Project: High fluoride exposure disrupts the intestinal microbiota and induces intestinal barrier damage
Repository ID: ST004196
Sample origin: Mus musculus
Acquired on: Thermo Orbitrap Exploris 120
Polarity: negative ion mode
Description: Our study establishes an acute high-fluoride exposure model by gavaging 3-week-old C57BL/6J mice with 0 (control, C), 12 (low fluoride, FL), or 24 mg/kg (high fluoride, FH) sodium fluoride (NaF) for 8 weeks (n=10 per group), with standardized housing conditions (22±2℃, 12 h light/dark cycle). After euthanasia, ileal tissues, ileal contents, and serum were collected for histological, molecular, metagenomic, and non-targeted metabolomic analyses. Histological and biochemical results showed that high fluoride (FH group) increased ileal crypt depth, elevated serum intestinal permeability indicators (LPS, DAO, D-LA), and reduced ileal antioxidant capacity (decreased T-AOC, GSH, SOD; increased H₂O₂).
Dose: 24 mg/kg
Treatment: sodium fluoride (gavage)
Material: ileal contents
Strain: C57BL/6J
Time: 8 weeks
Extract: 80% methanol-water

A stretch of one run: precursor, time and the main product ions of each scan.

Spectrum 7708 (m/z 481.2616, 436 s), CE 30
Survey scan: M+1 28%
(98.9390, 31%)  (100.9334, 100%)  (151.0763, 11%)

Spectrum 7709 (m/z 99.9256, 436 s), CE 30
(83.9310, 3%)  (99.9256, 100%)

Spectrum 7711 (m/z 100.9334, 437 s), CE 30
(99.9255, 1%)  (100.9334, 100%)

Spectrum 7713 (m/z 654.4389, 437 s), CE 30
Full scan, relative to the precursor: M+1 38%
(116.9283, 100%)  (267.2318, 4%)  (355.3206, 10%)  (383.3505, 5%)  (398.3619, 8%)  (410.3600, 5%)

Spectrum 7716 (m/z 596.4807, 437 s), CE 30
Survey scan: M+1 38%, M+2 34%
(99.9255, 11%)  (116.9285, 22%)  (152.9958, 28%)  (255.2318, 21%)  (256.2368, 15%)  (280.2338, 10%)  (311.2253, 12%)  (311.2918, 11%)  (338.1546, 37%)  (339.1553, 87%)  (340.1569, 100%)  (437.2596, 15%)  (439.2846, 18%)  (465.2977, 12%)  (482.2739, 11%)  (483.2727, 10%)  (550.5146, 10%)  (560.5027, 17%)

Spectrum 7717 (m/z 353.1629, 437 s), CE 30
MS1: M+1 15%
(82.9442, 8%)  (97.9313, 3%)  (98.9390, 9%)  (114.9339, 44%)  (217.9787, 2%)  (291.1629, 5%)  (309.1731, 18%)  (335.1524, 3%)  (353.1628, 100%)

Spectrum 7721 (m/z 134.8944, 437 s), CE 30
(134.8676, 3%)  (134.8943, 100%)  (134.9217, 1%)

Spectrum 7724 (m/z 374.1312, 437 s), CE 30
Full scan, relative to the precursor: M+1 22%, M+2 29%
(99.9255, 6%)  (103.9124, 24%)  (118.8995, 8%)  (119.9072, 11%)  (135.9020, 12%)  (294.1651, 2%)  (338.1548, 63%)  (374.1313, 100%)

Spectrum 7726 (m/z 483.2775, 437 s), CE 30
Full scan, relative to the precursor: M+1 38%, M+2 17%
(100.9334, 100%)  (255.2325, 4%)

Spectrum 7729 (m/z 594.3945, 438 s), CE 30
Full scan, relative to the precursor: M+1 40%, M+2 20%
(99.9257, 9%)  (255.2325, 16%)  (338.1548, 100%)  (339.1578, 5%)  (594.3952, 67%)

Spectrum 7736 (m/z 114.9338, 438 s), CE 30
(71.0138, 1%)  (97.9312, 2%)  (99.9257, 4%)  (114.9338, 100%)

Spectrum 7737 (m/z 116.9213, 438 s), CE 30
(99.9257, 100%)

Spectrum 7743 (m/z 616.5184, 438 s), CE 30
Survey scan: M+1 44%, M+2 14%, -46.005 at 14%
(271.2272, 17%)  (314.2693, 10%)  (326.2699, 9%)  (328.2648, 4%)  (350.2361, 46%)  (351.2385, 4%)  (364.2521, 15%)  (570.5089, 100%)  (571.5124, 11%)

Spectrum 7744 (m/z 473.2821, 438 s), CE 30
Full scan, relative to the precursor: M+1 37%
(102.9331, 1%)  (323.2025, 1%)  (381.2280, 1%)  (411.3260, 1%)  (429.3333, 1%)  (473.2820, 100%)

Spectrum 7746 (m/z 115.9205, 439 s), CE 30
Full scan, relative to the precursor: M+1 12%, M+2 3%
(99.9257, 4%)  (115.9205, 100%)

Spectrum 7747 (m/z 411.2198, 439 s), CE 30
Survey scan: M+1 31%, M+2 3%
(84.9386, 5%)  (99.9258, 2%)  (100.9334, 7%)  (116.9283, 28%)  (349.2195, 4%)  (367.2300, 11%)  (393.2099, 3%)  (411.2196, 100%)

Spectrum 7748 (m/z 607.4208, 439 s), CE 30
(237.2218, 25%)  (261.2222, 11%)  (263.2378, 24%)  (278.2487, 17%)  (279.2278, 14%)  (304.2640, 100%)  (305.2675, 34%)  (320.2593, 14%)  (512.4830, 9%)  (528.4778, 13%)  (529.4824, 11%)  (530.4924, 22%)  (531.4961, 18%)  (560.5040, 96%)  (561.5074, 97%)  (570.5109, 18%)  (571.5135, 18%)  (607.4221, 18%)

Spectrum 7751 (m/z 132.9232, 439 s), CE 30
(100.9334, 22%)  (115.9204, 100%)  (132.9230, 43%)

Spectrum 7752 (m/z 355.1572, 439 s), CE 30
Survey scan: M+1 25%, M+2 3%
(84.9385, 23%)  (85.9388, 17%)  (86.9370, 21%)  (99.9254, 8%)  (100.9255, 5%)  (100.9333, 28%)  (101.9335, 22%)  (102.9315, 27%)  (116.9283, 97%)  (117.9284, 93%)  (118.9257, 94%)  (294.1599, 8%)  (295.1589, 33%)  (310.3198, 6%)  (311.1681, 8%)  (312.1694, 19%)  (313.1700, 100%)  (339.1485, 17%)

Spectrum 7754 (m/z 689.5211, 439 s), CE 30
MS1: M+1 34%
(116.9284, 47%)  (117.9284, 12%)  (128.0100, 100%)  (168.0427, 4%)  (255.2326, 6%)  (652.5437, 3%)

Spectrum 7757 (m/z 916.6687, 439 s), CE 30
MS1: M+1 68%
(116.9283, 15%)  (311.1690, 4%)  (355.1573, 100%)  (355.3191, 13%)  (356.1601, 7%)

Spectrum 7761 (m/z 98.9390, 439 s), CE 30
(97.9314, 1%)  (98.9389, 100%)

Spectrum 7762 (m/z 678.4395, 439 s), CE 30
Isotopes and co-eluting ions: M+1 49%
(116.9283, 100%)

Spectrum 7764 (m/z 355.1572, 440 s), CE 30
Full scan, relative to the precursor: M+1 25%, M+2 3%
(84.9387, 23%)  (85.9389, 16%)  (86.9371, 20%)  (99.9258, 8%)  (100.9258, 6%)  (100.9335, 23%)  (101.9241, 7%)  (101.9335, 21%)  (102.9312, 18%)  (116.9284, 75%)  (117.9284, 79%)  (118.9256, 86%)  (294.1595, 6%)  (295.1591, 29%)  (311.1695, 8%)  (312.1698, 15%)  (313.1699, 100%)  (339.1489, 15%)

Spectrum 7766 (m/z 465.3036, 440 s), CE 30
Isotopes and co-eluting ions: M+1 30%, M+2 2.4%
(96.9599, 8%)  (465.3027, 100%)

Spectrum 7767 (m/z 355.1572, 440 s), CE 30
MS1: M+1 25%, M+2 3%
(84.9384, 19%)  (85.9387, 16%)  (86.9369, 20%)  (99.9258, 8%)  (100.9256, 5%)  (100.9335, 25%)  (101.9241, 7%)  (101.9335, 22%)  (102.9318, 24%)  (116.9283, 87%)  (117.9284, 91%)  (118.9257, 96%)  (294.1590, 6%)  (295.1591, 31%)  (311.1647, 9%)  (312.1696, 18%)  (313.1696, 100%)  (339.1503, 20%)

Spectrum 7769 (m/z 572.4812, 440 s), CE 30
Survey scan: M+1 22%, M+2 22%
(80.9650, 67%)  (96.9767, 27%)  (116.9296, 31%)  (128.9276, 25%)  (152.9958, 82%)  (158.9391, 57%)  (202.9289, 100%)  (256.2342, 37%)  (408.6566, 26%)

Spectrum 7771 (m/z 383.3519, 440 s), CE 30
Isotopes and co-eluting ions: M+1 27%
(337.3467, 10%)  (383.3513, 100%)

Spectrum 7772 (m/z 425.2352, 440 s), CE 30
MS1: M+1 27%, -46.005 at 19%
(84.9386, 5%)  (99.9254, 3%)  (100.9334, 10%)  (114.9502, 1%)  (116.9283, 27%)  (363.2353, 4%)  (381.2462, 8%)  (407.2266, 2%)  (425.2352, 100%)

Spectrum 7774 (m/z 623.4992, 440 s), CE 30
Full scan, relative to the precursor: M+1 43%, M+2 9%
(78.9585, 23%)  (80.9655, 26%)  (100.9333, 24%)  (116.9282, 43%)  (152.9949, 19%)  (207.0540, 21%)  (267.2321, 41%)  (279.2327, 31%)  (322.2729, 43%)  (334.2739, 56%)  (339.3266, 85%)  (564.4002, 49%)  (578.5151, 100%)

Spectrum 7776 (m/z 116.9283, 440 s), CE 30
(99.9256, 2%)  (116.9283, 100%)

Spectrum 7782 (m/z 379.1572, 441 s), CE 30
(82.0803, 9%)  (84.9386, 21%)  (99.9258, 21%)  (100.9337, 22%)  (116.9282, 76%)  (171.9715, 9%)  (281.0358, 9%)  (333.2282, 54%)  (335.1680, 11%)  (379.1578, 100%)

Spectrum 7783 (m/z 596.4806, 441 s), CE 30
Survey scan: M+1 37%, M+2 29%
(116.9284, 10%)  (130.9279, 9%)  (152.9958, 65%)  (167.9494, 9%)  (186.0924, 9%)  (241.0118, 44%)  (283.2638, 100%)  (296.2633, 9%)  (315.0489, 41%)  (419.2542, 18%)  (439.2725, 20%)  (552.5008, 54%)

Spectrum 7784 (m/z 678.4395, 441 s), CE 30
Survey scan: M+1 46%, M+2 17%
(116.9283, 100%)  (117.9285, 34%)  (118.9259, 18%)  (381.3377, 3%)  (424.3786, 4%)  (465.3023, 3%)

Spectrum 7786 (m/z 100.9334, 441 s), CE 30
(99.9255, 1%)  (100.9333, 100%)

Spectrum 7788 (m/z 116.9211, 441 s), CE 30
(99.9256, 100%)

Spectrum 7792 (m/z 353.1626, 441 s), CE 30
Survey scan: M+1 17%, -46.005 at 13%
(82.9441, 10%)  (97.9313, 3%)  (98.9390, 9%)  (114.9339, 41%)  (170.9455, 3%)  (192.8990, 4%)  (219.8782, 4%)  (251.2826, 2%)  (291.1631, 5%)  (309.1729, 17%)  (353.1627, 100%)

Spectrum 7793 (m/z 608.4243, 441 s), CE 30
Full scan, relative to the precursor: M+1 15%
(116.9285, 12%)  (152.9959, 26%)  (237.2225, 10%)  (238.2254, 14%)  (263.2369, 12%)  (264.2404, 17%)  (304.2635, 38%)  (305.2679, 69%)  (306.2742, 11%)  (321.2640, 8%)  (513.4880, 13%)  (529.4801, 8%)  (530.4875, 11%)  (531.4925, 29%)  (532.4990, 17%)  (561.5071, 100%)  (562.5135, 68%)  (570.5124, 17%)

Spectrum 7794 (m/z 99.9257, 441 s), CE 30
(83.9309, 4%)  (99.9256, 100%)

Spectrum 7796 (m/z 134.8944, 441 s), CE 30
(117.9180, 1%)  (134.8944, 100%)

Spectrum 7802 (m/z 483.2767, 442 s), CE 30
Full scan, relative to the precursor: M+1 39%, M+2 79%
(100.9334, 100%)  (152.9957, 6%)  (255.2324, 45%)  (483.2729, 14%)

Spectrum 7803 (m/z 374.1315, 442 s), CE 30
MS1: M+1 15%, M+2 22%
(99.9255, 8%)  (103.9125, 21%)  (118.8997, 8%)  (119.9074, 14%)  (135.9022, 10%)  (262.9215, 3%)  (294.1662, 4%)  (338.1543, 62%)  (374.1310, 100%)

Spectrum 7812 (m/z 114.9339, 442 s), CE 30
(41.9984, 1%)  (71.0137, 1%)  (97.9314, 2%)  (99.9256, 7%)  (114.9338, 100%)

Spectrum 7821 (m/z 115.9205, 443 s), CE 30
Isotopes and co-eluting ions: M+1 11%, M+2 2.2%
(99.9256, 3%)  (115.9204, 100%)

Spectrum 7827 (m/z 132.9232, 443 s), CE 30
(100.9334, 21%)  (115.9204, 100%)  (116.9204, 3%)  (132.9232, 41%)

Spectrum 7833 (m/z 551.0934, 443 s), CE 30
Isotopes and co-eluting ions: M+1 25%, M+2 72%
(102.9333, 35%)  (130.9396, 9%)  (146.9231, 100%)  (148.9388, 15%)  (162.8840, 6%)  (192.9286, 16%)  (206.8743, 9%)  (309.1358, 5%)  (311.1528, 11%)  (339.1562, 3%)  (357.1573, 27%)  (365.0549, 23%)  (367.0716, 24%)  (371.1019, 4%)  (417.1080, 4%)

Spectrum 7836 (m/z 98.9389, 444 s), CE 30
(97.9312, 1%)  (98.9067, 1%)  (98.9389, 100%)

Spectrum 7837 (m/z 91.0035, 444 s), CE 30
(44.9981, 100%)

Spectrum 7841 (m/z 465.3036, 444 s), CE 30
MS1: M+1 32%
(96.9599, 8%)  (465.3027, 100%)

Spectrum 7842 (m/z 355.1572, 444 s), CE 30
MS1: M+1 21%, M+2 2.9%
(84.9386, 9%)  (99.9256, 3%)  (100.9334, 11%)  (116.9284, 42%)  (293.1567, 5%)  (311.1679, 19%)  (337.1478, 3%)  (355.1572, 100%)

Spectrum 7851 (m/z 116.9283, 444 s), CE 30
(73.0293, 1%)  (99.9257, 2%)  (116.9283, 100%)

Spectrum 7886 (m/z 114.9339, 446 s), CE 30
(97.9312, 1%)  (99.9255, 1%)  (114.9338, 100%)

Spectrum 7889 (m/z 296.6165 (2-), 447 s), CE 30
(96.9600, 4%)  (207.8319, 1%)  (296.6161, 100%)  (298.1173, 1%)  (496.2719, 3%)  (497.2768, 1%)

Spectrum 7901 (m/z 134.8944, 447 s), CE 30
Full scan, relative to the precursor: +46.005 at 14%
(117.9180, 1%)  (134.8943, 100%)

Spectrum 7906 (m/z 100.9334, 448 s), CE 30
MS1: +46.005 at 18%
(99.9257, 1%)  (100.9333, 100%)

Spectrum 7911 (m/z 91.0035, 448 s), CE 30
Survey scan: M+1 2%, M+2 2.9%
(44.9981, 100%)

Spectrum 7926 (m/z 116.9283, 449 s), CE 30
(99.9256, 1%)  (116.9282, 100%)

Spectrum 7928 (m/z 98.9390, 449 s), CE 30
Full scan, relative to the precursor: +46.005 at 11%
(55.0188, 1%)  (98.9390, 100%)

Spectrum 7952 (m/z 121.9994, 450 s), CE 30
(41.9985, 100%)  (121.9995, 69%)

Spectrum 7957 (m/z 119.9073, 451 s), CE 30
(59.0137, 3%)  (101.8774, 1%)  (119.9074, 100%)

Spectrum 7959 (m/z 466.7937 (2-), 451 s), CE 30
(98.9555, 6%)  (174.9551, 10%)  (220.8838, 10%)  (230.8688, 45%)  (272.7878, 13%)  (274.7878, 9%)  (274.8582, 100%)  (283.2619, 6%)  (304.8131, 31%)  (320.8072, 8%)  (332.8079, 12%)  (346.7878, 6%)  (348.7513, 7%)  (348.8031, 78%)  (364.7977, 16%)  (376.7977, 5%)  (382.8083, 10%)  (409.2353, 7%)

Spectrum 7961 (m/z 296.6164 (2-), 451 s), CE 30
(96.9600, 3%)  (296.6161, 100%)  (496.2736, 3%)  (497.2786, 1%)

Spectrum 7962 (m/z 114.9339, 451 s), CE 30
(97.9311, 2%)  (99.9254, 1%)  (114.9338, 100%)

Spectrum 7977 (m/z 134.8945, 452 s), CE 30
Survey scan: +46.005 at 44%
(90.9245, 1%)  (91.9121, 2%)  (117.9191, 1%)  (134.8944, 100%)

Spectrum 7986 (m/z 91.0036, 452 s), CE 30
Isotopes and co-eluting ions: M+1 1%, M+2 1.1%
(44.9981, 100%)

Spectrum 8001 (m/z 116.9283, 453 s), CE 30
(99.9257, 2%)  (116.9283, 100%)

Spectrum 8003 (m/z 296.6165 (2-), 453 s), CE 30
(96.9600, 34%)  (135.9016, 14%)  (207.8318, 33%)  (296.6164, 68%)  (298.1174, 100%)  (496.2718, 11%)  (497.2784, 22%)  (498.2754, 8%)

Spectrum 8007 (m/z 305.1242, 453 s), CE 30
(80.9654, 1%)  (96.9600, 7%)  (99.9169, 1%)  (99.9454, 1%)  (117.9365, 1%)  (118.9434, 4%)  (122.9755, 2%)  (143.9358, 1%)  (145.9310, 3%)  (162.8381, 1%)  (162.9332, 1%)  (170.8696, 1%)  (171.8761, 4%)  (189.8861, 1%)  (215.8652, 12%)  (233.8758, 2%)  (305.1241, 100%)

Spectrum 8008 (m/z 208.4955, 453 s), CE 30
(61.9884, 6%)  (73.9460, 6%)  (79.9573, 100%)  (80.9651, 4%)  (101.9408, 60%)  (117.9357, 40%)  (121.0294, 21%)  (125.8731, 48%)  (127.8701, 85%)  (145.9306, 44%)  (161.9259, 4%)  (162.8389, 23%)  (163.8468, 37%)  (168.0154, 88%)  (169.0160, 4%)  (179.9361, 5%)  (199.0070, 4%)  (200.9857, 19%)

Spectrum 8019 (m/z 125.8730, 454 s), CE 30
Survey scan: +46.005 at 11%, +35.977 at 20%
(41.0143, 1%)  (41.9985, 2%)  (52.9033, 1%)  (125.8730, 100%)

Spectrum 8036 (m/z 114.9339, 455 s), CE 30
(97.9313, 2%)  (114.9338, 100%)

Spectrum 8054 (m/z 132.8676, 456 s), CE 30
(67.0141, 1%)  (100.9333, 3%)  (115.9206, 11%)  (132.8676, 100%)

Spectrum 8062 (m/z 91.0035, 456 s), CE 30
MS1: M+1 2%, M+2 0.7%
(44.9981, 100%)

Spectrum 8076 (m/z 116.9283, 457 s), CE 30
(73.0294, 1%)  (99.9257, 1%)  (116.9282, 100%)
